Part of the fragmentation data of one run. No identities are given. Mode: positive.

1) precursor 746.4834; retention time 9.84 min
abundant [above 50% of base peak]: 746.4814
low abundance [below 10%]: 123.0391, 117.0892, 133.0843, 89.0593, 175.1307, 115.0734, 255.1161, 181.0805, 157.1189, 454.2747, 99.0785, 177.1084, 709.4573, 233.1709, 137.0553, 197.0759, 399.1888, 447.2717, 667.4084, 417.2564, 385.1758, 679.4415, 295.1445, 449.2636, 505.3127, 253.1360, 387.1868, 367.2078, 389.2392, 475.2905, 237.1057, 432.2588, 511.3262, 711.4396, 313.1924

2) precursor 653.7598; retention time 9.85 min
abundant [above 50% of base peak]: 653.7567
low abundance [below 10%]: 447.2841, 389.2433, 117.0889, 175.1298, 475.2990, 563.3633, 505.3204, 123.0397, 446.2755, 621.3983, 405.2395, 115.0736, 388.2340, 157.1198, 409.2565, 181.0790, 417.2556, 329.1517, 137.0542, 87.0425, 237.1041, 233.1709, 463.2777, 637.4010, 467.2987, 438.2800, 638.4032, 195.0961, 579.3574, 197.0750, 255.1154, 475.7979, 391.2226, 347.1950

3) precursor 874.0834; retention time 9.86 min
abundant [above 50% of base peak]: 874.0829
low abundance [below 10%]: 505.3244, 563.3646, 621.4058, 679.4444, 872.5713, 117.0884, 737.4872, 447.2816, 389.2437, 795.5265, 175.1294, 157.0996, 853.5634, 186.1199, 157.1183, 233.1697, 738.4878, 99.0786, 680.4458, 564.3664, 622.4044, 854.5657, 331.2020, 796.5235, 448.2867, 177.1142, 506.3285, 215.1398, 313.1927, 87.0425, 123.0396, 115.0736, 824.5314, 291.2077

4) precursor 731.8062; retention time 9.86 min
abundant [above 50% of base peak]: 731.8037
low abundance [below 10%]: 175.1297, 117.0894, 123.0392, 133.0827, 137.0542, 99.0787, 447.2786, 255.1157, 237.1062, 181.0799, 177.1100, 197.0742, 419.2548, 709.4578, 329.1504, 157.1195, 405.2322, 195.0972, 193.0801, 446.2768, 424.2596, 399.1905, 341.1476, 490.3010, 651.4091, 475.2885, 253.1018, 211.0873, 563.3522, 191.1256, 489.3067, 410.2455, 209.0753, 535.3323, 439.2668

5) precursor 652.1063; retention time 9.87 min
abundant [above 50% of base peak]: 447.2819, 117.0887, 389.2415, 505.3224, 621.4056, 123.0382
less abundant [10-50%]: 563.3621, 637.4016, 409.2557, 475.2999, 223.0883, 115.0733, 463.2790, 175.1282, 157.1188, 446.2774, 388.2308, 329.1479, 179.1011, 405.2372, 209.0740, 448.2841, 380.2361, 133.0816, 233.1693, 417.2580, 533.3384, 237.1044, 211.0905, 181.0789, 313.1931, 347.1930, 87.0428, 331.2008

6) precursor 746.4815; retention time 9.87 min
abundant [above 50% of base peak]: 746.4796
low abundance [below 10%]: 133.0828, 123.0395, 99.0787, 175.1301, 117.0893, 329.1505, 563.3605, 505.3200, 137.0554, 255.1138, 157.1178, 447.2751, 253.0995, 87.0418, 433.2651, 237.1037, 197.0747, 89.0582, 195.0943, 556.3372, 385.1757, 737.4800, 177.1086, 741.4537, 209.0736, 389.2421, 679.4363, 186.1218, 469.2797, 115.0732, 295.1480, 401.1648, 233.1717, 743.5624

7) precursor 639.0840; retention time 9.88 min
abundant [above 50% of base peak]: 639.0806
low abundance [below 10%]: 447.2846, 117.0884, 175.1286, 505.3190, 181.0788, 389.2425, 115.0728, 209.0726, 621.3996, 563.3644, 419.2501, 123.0391, 237.1035, 477.2922, 453.2831, 593.3715, 313.1913, 197.0751, 157.1175, 535.3332, 193.0790, 99.0784, 380.2389, 137.1024, 233.1690, 424.2625, 329.1508, 409.2544, 137.0537, 361.2106, 395.2431, 108.0826, 635.6558, 405.2410, 195.0960

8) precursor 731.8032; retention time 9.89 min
abundant [above 50% of base peak]: 731.8025
low abundance [below 10%]: 123.0389, 117.0887, 99.0775, 447.2788, 175.1285, 133.0825, 115.0723, 563.3571, 197.0753, 195.0964, 157.1196, 679.4436, 209.0745, 137.0538, 233.1714, 505.3143, 418.2509, 87.0419, 89.0586, 475.2864, 621.3983, 255.1136, 193.0771, 389.2426, 181.0800, 468.2883, 476.2878, 211.0885, 186.1204, 477.2907, 329.1498, 369.1766, 592.3634, 177.1116, 179.1067

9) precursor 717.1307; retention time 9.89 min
abundant [above 50% of base peak]: 717.1277
low abundance [below 10%]: 117.0885, 175.1283, 715.4402, 123.0384, 713.9664, 133.0824, 137.0552, 197.0751, 157.1195, 181.0795, 99.0790, 115.0721, 715.5626, 255.1145, 709.4484, 89.0573, 405.2355, 447.2812, 237.1036, 419.2517, 475.2964, 433.2623, 714.2172, 424.2565, 389.2413, 637.3968, 713.7165, 681.4214, 651.4175, 679.4420, 209.0757, 453.2813, 267.1146

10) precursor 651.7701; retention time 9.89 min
abundant [above 50% of base peak]: 648.4130, 447.2803, 117.0882, 123.0391, 389.2419, 181.0791, 197.0739, 505.3202, 446.2730, 409.2556, 637.3999, 175.1284, 137.0540, 621.4022, 563.3607, 329.1495
less abundant [10-50%]: 237.1045, 649.4124, 648.7487, 417.2499, 195.0942, 255.1140, 405.2399, 463.2760, 313.1914, 233.1689, 438.2766, 388.2365, 359.2119, 115.0730, 380.2418, 157.1156, 649.0835

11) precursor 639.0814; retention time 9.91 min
abundant [above 50% of base peak]: 639.0790
low abundance [below 10%]: 123.0386, 447.2815, 117.0882, 389.2411, 505.3204, 419.2518, 137.0526, 563.3576, 175.1284, 621.3994, 424.2632, 477.2937, 395.2424, 482.3041, 593.3713, 313.1917, 409.2523, 197.0725, 635.6498, 181.0788, 99.0778, 380.2349, 108.0835, 438.2777, 237.1010, 193.0810, 535.3278, 87.0430, 209.0731, 371.2331, 361.2122, 123.0767, 323.1402, 81.0300

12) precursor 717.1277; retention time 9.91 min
abundant [above 50% of base peak]: 717.1257
low abundance [below 10%]: 117.0887, 133.0830, 447.2777, 123.0381, 621.4009, 713.9657, 175.1292, 715.5696, 197.0735, 157.1190, 99.0792, 389.2417, 679.4388, 715.4422, 181.0785, 563.3607, 454.2697, 137.0540, 665.4236, 115.0729, 233.1681, 255.1145, 237.1045, 89.0588, 209.0733, 715.5303, 714.2145, 549.3460, 409.2528, 483.2900, 713.7162, 329.1494, 367.2077, 108.0841, 425.2468

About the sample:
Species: Mus musculus
Mass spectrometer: maXis
Preparation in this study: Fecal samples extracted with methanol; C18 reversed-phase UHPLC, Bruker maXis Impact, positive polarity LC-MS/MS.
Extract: methanol
Material: feces
Method: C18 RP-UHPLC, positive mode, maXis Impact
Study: SEED Mouse Fecal
Repository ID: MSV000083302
